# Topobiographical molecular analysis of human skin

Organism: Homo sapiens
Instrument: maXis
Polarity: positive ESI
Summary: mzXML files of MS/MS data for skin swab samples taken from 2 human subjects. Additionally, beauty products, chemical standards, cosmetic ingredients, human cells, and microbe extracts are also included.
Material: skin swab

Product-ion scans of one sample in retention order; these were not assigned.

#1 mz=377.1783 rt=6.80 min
105.033 : 0.575
111.041 : 0.124
129.054 : 0.089
133.084 : 0.166
177.090 : 1.000
178.094 : 0.091
183.099 : 0.165
195.122 : 0.287
201.109 : 0.111
255.159 : 0.099

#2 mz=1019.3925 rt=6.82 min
105.032 : 0.026
177.090 : 0.123
178.091 : 0.033
516.256 : 0.038
517.266 : 0.034
521.213 : 1.000
522.216 : 0.310
523.218 : 0.067

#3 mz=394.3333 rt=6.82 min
127.147 : 0.032
133.084 : 0.124
151.096 : 0.054
177.111 : 0.084
183.213 : 0.051
195.121 : 1.000
196.124 : 0.072
353.170 : 0.033
377.326 : 0.555
378.328 : 0.188

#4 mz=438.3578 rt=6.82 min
133.084 : 0.176
151.094 : 0.126
177.110 : 0.223
183.210 : 0.071
195.121 : 0.082
227.103 : 0.061
239.147 : 0.857
240.153 : 0.162
421.351 : 1.000
422.354 : 0.176

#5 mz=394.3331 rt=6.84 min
107.068 : 0.075
127.146 : 0.089
133.084 : 0.250
177.110 : 0.134
178.111 : 0.099
183.206 : 0.090
195.121 : 1.000
196.125 : 0.205
377.325 : 0.927
378.328 : 0.191

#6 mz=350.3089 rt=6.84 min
121.100 : 0.069
127.147 : 0.092
133.084 : 0.255
135.118 : 0.058
151.096 : 1.000
152.096 : 0.215
183.210 : 0.110
315.981 : 0.060
333.301 : 0.318
334.300 : 0.134

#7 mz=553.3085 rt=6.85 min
117.091 : 0.365
133.083 : 0.912
177.110 : 0.786
221.137 : 0.277
227.236 : 0.270
309.186 : 0.264
313.237 : 0.346
327.209 : 0.333
371.224 : 1.000
372.230 : 0.660

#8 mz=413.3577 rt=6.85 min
95.082 : 0.207
105.031 : 0.363
135.113 : 0.228
157.099 : 0.202
159.120 : 0.218
173.132 : 0.202
177.091 : 0.622
199.144 : 0.295
395.365 : 1.000
396.369 : 0.280

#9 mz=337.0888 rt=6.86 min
98.971 : 0.543
137.127 : 0.522
149.092 : 0.565
197.125 : 0.543
223.209 : 0.565
226.219 : 0.848
287.201 : 0.587
299.261 : 1.000
300.260 : 0.891
335.257 : 0.718

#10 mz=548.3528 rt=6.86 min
111.043 : 0.327
129.053 : 0.118
201.111 : 0.501
273.168 : 0.613
274.174 : 0.129
313.235 : 1.000
314.239 : 0.247
401.216 : 0.516
513.341 : 0.357
531.352 : 0.297

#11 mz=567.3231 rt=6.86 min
133.084 : 0.160
177.109 : 0.190
183.208 : 0.102
221.137 : 0.083
315.291 : 0.072
371.226 : 0.331
372.227 : 0.084
509.404 : 0.061
553.431 : 1.000
554.435 : 0.134

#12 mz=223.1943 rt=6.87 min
95.084 : 0.174
107.083 : 0.140
109.099 : 0.177
121.100 : 0.224
123.116 : 0.182
135.117 : 0.235
140.116 : 0.134
149.133 : 0.238
163.148 : 0.123
205.194 : 1.000

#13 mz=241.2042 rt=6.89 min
95.084 : 0.225
121.100 : 0.406
135.116 : 0.443
139.110 : 0.362
149.131 : 0.503
153.125 : 0.247
167.141 : 0.269
205.193 : 1.000
206.196 : 0.228
223.204 : 0.451

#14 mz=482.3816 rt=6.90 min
133.084 : 0.181
177.111 : 0.163
183.211 : 0.052
271.261 : 0.086
283.173 : 0.807
284.175 : 0.099
315.286 : 0.080
465.377 : 1.000
466.379 : 0.270
467.384 : 0.086

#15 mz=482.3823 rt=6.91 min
133.084 : 0.216
177.110 : 0.137
183.209 : 0.079
271.260 : 0.107
283.172 : 0.688
284.175 : 0.112
315.287 : 0.067
465.377 : 1.000
466.380 : 0.243
467.383 : 0.060

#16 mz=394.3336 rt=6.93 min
133.085 : 0.203
134.089 : 0.049
141.158 : 0.037
151.096 : 0.074
177.110 : 0.093
178.113 : 0.033
195.122 : 1.000
196.125 : 0.119
377.323 : 0.625
378.327 : 0.242

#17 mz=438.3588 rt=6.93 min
133.086 : 0.158
151.092 : 0.116
177.110 : 0.116
221.138 : 0.055
239.146 : 1.000
240.149 : 0.142
271.260 : 0.055
377.319 : 0.047
421.349 : 0.777
422.355 : 0.206

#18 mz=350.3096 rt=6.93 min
133.085 : 0.226
151.095 : 1.000
152.099 : 0.080
163.141 : 0.055
183.208 : 0.061
205.189 : 0.049
227.242 : 0.050
271.262 : 0.064
333.300 : 0.293
334.300 : 0.061

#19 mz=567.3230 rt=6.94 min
133.089 : 0.344
177.111 : 0.300
327.197 : 0.188
328.258 : 0.212
365.130 : 0.238
371.223 : 0.688
514.839 : 0.175
553.430 : 1.000
565.353 : 0.212
565.406 : 0.225

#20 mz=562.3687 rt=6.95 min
201.111 : 0.626
255.194 : 1.000
273.204 : 0.317
327.252 : 0.540
328.252 : 0.272
329.159 : 0.287
345.261 : 0.570
401.214 : 0.336
473.309 : 0.804
474.318 : 0.309

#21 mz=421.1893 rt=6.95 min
105.033 : 1.000
121.096 : 0.333
164.075 : 0.594
167.022 : 0.420
171.143 : 0.362
177.089 : 0.812
235.095 : 0.391
281.053 : 0.435
315.850 : 0.420
419.172 : 0.449

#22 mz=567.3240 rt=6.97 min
142.005 : 0.147
177.113 : 0.154
193.118 : 0.128
211.202 : 0.455
271.260 : 0.320
309.190 : 0.173
371.224 : 0.143
443.331 : 0.722
553.429 : 1.000
565.340 : 0.180

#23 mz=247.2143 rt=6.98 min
101.060 : 0.030
103.074 : 0.096
109.100 : 0.036
117.091 : 0.058
131.104 : 0.058
139.109 : 0.036
191.181 : 0.032
209.186 : 0.046
229.214 : 1.000
230.217 : 0.200

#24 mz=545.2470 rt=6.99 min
142.936 : 0.798
147.063 : 0.449
211.204 : 0.494
273.177 : 0.932
274.181 : 1.000
317.182 : 0.416
327.249 : 0.371
401.219 : 0.393
441.318 : 0.371
542.500 : 0.843

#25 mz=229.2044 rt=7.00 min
95.081 : 0.399
103.074 : 0.912
107.082 : 0.325
117.089 : 1.000
121.099 : 0.338
125.095 : 0.534
131.103 : 0.784
136.118 : 0.318
191.177 : 0.318
209.187 : 0.372

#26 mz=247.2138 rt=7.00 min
95.080 : 0.075
103.069 : 0.078
117.087 : 0.127
122.110 : 0.085
139.111 : 0.140
174.154 : 0.094
187.169 : 0.098
229.214 : 1.000
230.218 : 0.137
245.088 : 0.081

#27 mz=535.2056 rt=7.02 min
113.127 : 0.719
132.112 : 0.687
218.114 : 0.750
255.230 : 0.719
357.986 : 0.750
392.142 : 0.687
491.229 : 0.875
506.326 : 0.719
532.386 : 1.000
533.375 : 0.813

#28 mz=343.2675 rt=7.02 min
91.054 : 0.119
105.032 : 0.471
149.131 : 0.171
157.126 : 0.089
163.074 : 1.000
164.077 : 0.245
233.226 : 0.205
234.229 : 0.095
251.235 : 0.156
325.271 : 0.147

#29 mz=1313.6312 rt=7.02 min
167.080 : 0.418
201.110 : 1.000
255.156 : 0.510
273.170 : 0.347
274.168 : 0.439
401.212 : 0.592
641.317 : 0.449
841.420 : 0.551
895.474 : 0.347
1310.713 : 0.796

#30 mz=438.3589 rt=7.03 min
127.149 : 0.060
133.084 : 0.317
177.110 : 0.149
183.207 : 0.065
239.148 : 0.494
240.153 : 0.090
271.258 : 0.097
421.349 : 1.000
422.355 : 0.205
423.356 : 0.068
